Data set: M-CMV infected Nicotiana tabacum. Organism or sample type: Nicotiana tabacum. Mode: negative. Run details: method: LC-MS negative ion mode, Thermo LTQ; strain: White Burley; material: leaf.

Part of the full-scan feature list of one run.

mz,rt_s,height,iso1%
568.3,224,8.3e2,-
266.1,224,7.8e2,-
586.1,224,6.9e2,-
835.4,224,2.4e3,-
267.0,224,2.3e3,-
250.6,224,1.9e3,-
196.1,224,7.6e2,-
339.2,225,2.4e3,-
111.1,225,1.9e3,-
356.9,225,9.6e2,-
348.3,225,8.2e2,-
477.5,225,8.1e2,-
624.5,225,7.6e2,-
578.2,225,7.2e2,-
364.3,225,6.8e2,-
804.4,225,2.3e3,43
443.2,225,1.7e3,-
316.3,225,1.2e3,-
259.0,225,9.0e2,-
465.3,225,8.6e2,-
625.2,225,6.7e2,-
417.2,226,1.5e3,-
404.9,226,9.8e2,-
140.1,226,8.7e2,-
253.1,226,3.3e3,-
516.7,226,2.9e3,-
321.1,226,2.8e3,-
703.4,226,2.3e3,72
418.5,226,9.4e2,-
965.5,226,9.0e2,-
403.1,226,8.4e2,-
291.2,226,7.6e2,-
517.2,227,2.7e3,38
938.3,227,2.2e3,55
518.6,227,1.5e3,-
306.9,227,1.1e3,-
434.6,227,1.0e3,-
662.4,227,8.9e2,-
644.8,227,8.2e2,-
578.8,227,6.8e2,-
293.3,227,4.6e3,11
461.3,227,2.2e3,-
387.2,227,1.5e3,-
424.3,227,1.5e3,-
576.6,227,1.4e3,51
437.3,227,1.2e3,37
334.8,227,1.1e3,-
351.2,227,9.2e2,-
426.3,227,7.4e2,-
390.5,227,7.2e2,-
354.4,227,7.0e2,-
289.2,228,3.4e3,27
415.3,228,1.7e3,-
96.1,228,1.5e3,-
428.4,228,1.4e3,-
983.1,228,1.1e3,-
809.4,228,9.4e2,-
842.9,228,8.5e2,-
308.2,228,8.0e2,-
533.4,228,7.6e2,-
659.4,228,7.4e2,-
296.5,228,7.1e2,-
292.3,228,7.0e2,-
641.7,228,6.9e2,-
444.4,228,4.0e3,-
820.7,228,3.6e3,-
453.3,228,2.2e3,34
416.4,228,1.4e3,-
852.6,228,9.9e2,-
696.5,228,8.3e2,-
697.5,228,8.3e2,-
315.3,228,8.3e2,-
397.4,228,7.3e2,-
450.6,228,6.9e2,-
383.0,228,6.8e2,-
821.3,229,5.6e3,44
443.3,229,2.6e3,-
313.2,229,2.4e3,-
819.3,229,2.1e3,-
487.4,229,1.4e3,-
363.2,229,1.0e3,-
456.5,229,9.9e2,44
470.6,229,8.0e2,-
698.5,229,8.0e2,-
584.7,229,7.7e2,-
497.4,229,7.6e2,-
738.9,229,6.7e2,-
162.0,229,3.4e3,-
475.4,229,2.3e3,39
857.3,230,6.0e3,43
401.9,230,4.0e3,-
439.1,230,3.9e3,21
329.3,230,3.4e3,26
441.1,230,3.0e3,-
856.5,230,1.5e3,-
319.4,230,1.3e3,-
879.1,230,1.9e3,45
900.9,230,8.4e2,-
873.3,230,7.8e2,-
339.2,231,3.6e3,33
485.4,231,1.8e3,-
519.5,231,1.2e3,-
632.6,231,8.6e2,-
357.2,231,4.0e3,-
519.3,231,2.0e3,43
368.5,231,1.1e3,-
338.4,231,7.3e2,-
391.2,232,2.0e3,-
350.3,232,1.1e3,-
793.3,232,1.0e3,45
635.3,232,9.7e2,-
701.6,232,8.6e2,-
432.2,232,7.7e2,-
528.1,232,7.3e2,-
612.5,232,7.2e2,-
343.3,232,1.7e3,-
257.3,232,1.2e3,-
334.5,232,1.2e3,-
636.6,232,9.3e2,-
490.6,232,8.2e2,-
515.0,232,7.8e2,-
571.2,232,7.0e2,-
821.4,233,4.2e3,-
429.2,233,3.5e3,32
487.3,233,2.6e3,41
301.2,233,2.5e3,-
453.3,233,2.3e3,27
86.3,233,2.1e3,-
285.3,233,2.1e3,-
220.2,233,1.2e3,-
597.7,233,7.7e2,-
638.6,233,7.3e2,-
190.1,233,1.2e3,-
355.2,233,8.5e2,-
435.3,233,7.3e2,-
146.0,234,5.6e3,-
587.0,234,3.5e3,44
518.7,234,1.5e3,-
586.1,234,9.8e2,-
609.3,234,9.6e2,50
206.2,234,9.4e2,-
641.3,234,8.1e2,-
385.1,234,7.6e2,-
599.4,234,7.3e2,-
777.0,234,7.1e2,-
411.0,234,7.0e2,-
485.3,234,4.5e3,24
468.3,234,3.7e3,29
449.3,234,3.5e3,28
827.3,234,2.1e3,69
344.3,234,8.9e2,-
527.3,234,7.7e2,-
228.8,235,4.5e3,-
659.3,235,3.1e3,49
178.3,235,3.0e3,-
315.1,235,3.0e3,-
590.5,235,8.1e2,-
426.4,235,9.0e2,-
366.4,235,8.2e2,-
645.4,235,7.7e2,-
733.1,236,4.7e3,32
277.1,236,4.4e3,-
312.5,236,1.4e3,-
222.2,236,1.4e3,-
361.2,236,7.2e2,-
467.5,236,1.5e3,-
278.3,236,1.4e3,-
598.7,236,8.3e2,-
739.4,236,7.9e2,-
254.5,237,3.0e3,-
193.0,237,2.3e3,-
221.1,237,1.6e3,-
364.8,237,1.1e3,-
471.4,237,8.8e2,-
763.1,237,7.8e2,-
661.4,237,7.4e2,-
201.1,238,4.5e3,20
424.9,238,4.5e3,37
803.3,238,2.4e3,-
98.1,238,2.0e3,-
865.6,238,6.8e2,-
393.2,238,1.1e3,-
440.8,238,9.8e2,-
483.1,238,6.9e2,-
300.2,239,2.6e3,-
301.0,239,2.1e3,-
631.5,239,1.1e3,57
837.5,239,8.2e2,-
639.1,239,8.1e2,-
623.3,239,7.7e2,-
535.4,239,7.0e2,-
286.2,239,7.9e2,-
421.2,239,7.4e2,-
997.5,239,7.3e2,-
389.3,240,4.1e3,32
536.5,240,2.0e3,43
215.1,240,1.6e3,-
841.2,240,1.5e3,-
345.2,240,1.3e3,-
409.2,240,1.2e3,-
289.1,240,9.3e2,-
863.3,240,9.2e2,-
287.1,240,9.2e2,-
533.4,240,9.1e2,-
280.6,240,8.2e2,-
590.5,240,7.8e2,-
314.2,240,7.8e2,-
714.0,240,7.5e2,-
327.2,240,3.1e3,32
489.4,240,1.3e3,-
386.6,240,1.1e3,-
96.2,240,1.1e3,-
354.4,240,7.1e2,-
616.6,240,7.0e2,-
872.4,240,6.8e2,-
805.4,241,2.7e3,-
176.1,241,1.0e3,-
532.7,241,7.5e2,-
424.6,241,7.3e2,-
387.3,241,3.3e3,-
821.4,241,1.9e3,-
634.4,241,1.3e3,-
312.5,241,1.2e3,-
272.7,241,1.1e3,-
543.1,241,8.1e2,52
354.7,241,7.1e2,-
310.1,242,2.8e3,-
481.4,242,2.1e3,40
228.3,242,1.6e3,-
474.6,242,1.3e3,-
419.2,242,1.2e3,-
479.4,242,1.0e3,-
410.4,242,7.7e2,-
316.9,242,7.0e2,-
173.1,242,3.6e3,-
299.2,242,1.1e3,-
413.0,242,9.6e2,-
291.1,242,8.7e2,-
337.2,242,7.6e2,-
582.4,242,7.2e2,-
606.9,242,6.9e2,-
277.2,243,2.6e3,-
673.4,243,1.9e3,30
520.9,243,1.7e3,-
475.4,243,1.1e3,-
426.6,243,8.4e2,-
499.2,243,7.0e2,-
395.3,243,2.6e3,19
430.4,243,1.8e3,-
597.2,243,1.6e3,-
418.3,243,9.2e2,-
535.3,243,8.6e2,-
336.2,243,7.6e2,-
304.9,243,7.5e2,-
408.4,243,7.3e2,-
406.3,243,6.7e2,-
187.1,244,4.8e3,-
491.4,244,2.1e3,37
237.0,244,1.3e3,-
517.5,244,1.1e3,-
654.4,244,9.7e2,-
722.5,244,8.0e2,-
368.1,244,7.8e2,-
351.1,244,6.7e2,-
564.3,244,2.0e3,-
425.1,244,1.0e3,-
517.2,244,9.5e2,-
572.4,244,8.9e2,54
518.3,244,8.1e2,-
552.4,244,7.9e2,-
568.9,244,7.5e2,-
599.2,244,7.1e2,-
356.1,244,6.8e2,-
289.1,244,6.7e2,-
285.2,245,3.6e3,-
854.4,245,3.2e3,-
457.4,245,2.7e3,32
265.1,245,2.5e3,-
178.3,245,2.0e3,-
849.4,245,1.7e3,-
264.2,245,1.5e3,-
349.0,245,1.1e3,-
317.4,245,9.1e2,-
366.2,245,8.2e2,-
266.1,245,7.8e2,-
212.1,245,7.6e2,-
429.2,245,7.3e2,-
470.4,245,5.8e3,37
303.2,245,1.8e3,-
651.4,245,1.1e3,-
296.4,245,8.3e2,-
594.5,245,7.3e2,-
769.5,245,7.2e2,67
502.2,245,6.7e2,-
220.1,245,1.4e3,-
304.4,245,1.1e3,-
334.8,245,1.1e3,-
324.3,245,9.9e2,-
553.4,245,9.2e2,-
331.2,245,9.1e2,-
492.4,245,8.4e2,-
298.2,245,7.6e2,-
713.5,245,7.5e2,-
258.5,245,7.1e2,-
250.3,246,2.8e3,-
715.0,246,2.2e3,59
339.1,246,1.8e3,-
282.2,246,1.5e3,-
759.5,246,1.3e3,-
273.1,246,1.0e3,-
338.1,246,1.0e3,-
399.2,246,9.9e2,-
359.0,246,9.9e2,-
420.7,246,7.6e2,-
373.1,246,6.9e2,-
384.2,246,6.7e2,-
272.3,246,9.9e2,-
279.2,247,1.5e3,-
250.9,247,2.5e3,-
565.0,247,1.2e3,-
294.2,247,1.1e3,-
96.1,247,1.0e3,-
398.1,247,8.9e2,-
319.4,247,8.1e2,-
561.5,247,7.4e2,-
484.4,247,7.0e2,-
482.3,247,6.9e2,-
114.1,248,3.4e3,-
472.4,248,2.3e3,49
369.2,248,1.0e3,-
238.3,248,8.9e2,-
85.9,248,8.0e2,-
911.6,248,7.3e2,-
377.1,248,7.0e2,-
935.7,248,6.9e2,-
436.6,248,6.7e2,-
263.1,248,4.1e3,-
521.0,248,4.0e3,34
587.0,248,2.2e3,27
356.8,248,1.9e3,-
447.3,248,1.1e3,39
576.7,248,9.6e2,-
499.4,248,9.3e2,-
537.2,248,7.4e2,-
419.2,248,6.7e2,-
311.2,249,1.6e3,-
409.1,249,9.7e2,-
411.4,249,8.6e2,-
635.6,249,8.2e2,47
450.3,249,7.2e2,-
569.0,249,1.3e3,-
712.5,249,1.2e3,-
609.1,249,1.1e3,-
271.2,249,8.7e2,-
944.6,249,8.5e2,-
604.8,249,8.1e2,-
871.1,249,7.2e2,-
517.5,249,7.0e2,-
378.3,249,6.8e2,-
402.3,250,4.3e3,-
849.4,250,3.1e3,-
615.4,250,1.7e3,-
220.4,250,1.5e3,-
206.4,250,1.4e3,-
887.5,250,7.2e2,-
204.1,250,5.1e3,-
178.3,250,3.6e3,-
316.2,250,3.3e3,-
218.0,250,1.8e3,-
830.4,250,1.3e3,42
449.2,250,1.2e3,-
570.0,250,1.0e3,-
307.1,250,7.1e2,-
600.5,250,7.0e2,-
341.1,251,4.8e3,-
365.2,251,2.5e3,34
205.1,251,2.3e3,-
412.1,251,2.2e3,32
390.1,251,2.1e3,-
679.5,251,1.9e3,-
728.5,251,7.8e2,-
411.1,251,4.5e3,-
410.4,251,1.7e3,-
541.4,251,1.4e3,-
516.6,251,9.5e2,-
969.8,251,8.3e2,-
741.5,251,8.0e2,-
898.5,251,7.8e2,-
764.6,251,7.4e2,-
722.6,251,7.3e2,-
443.4,251,6.9e2,-
154.2,251,4.5e3,-
144.2,251,3.7e3,-
459.4,251,2.5e3,-
296.6,251,2.5e3,-
455.2,251,1.1e3,-
469.4,251,8.4e2,-
721.3,251,7.8e2,-
584.9,251,7.2e2,-
337.1,251,6.9e2,-
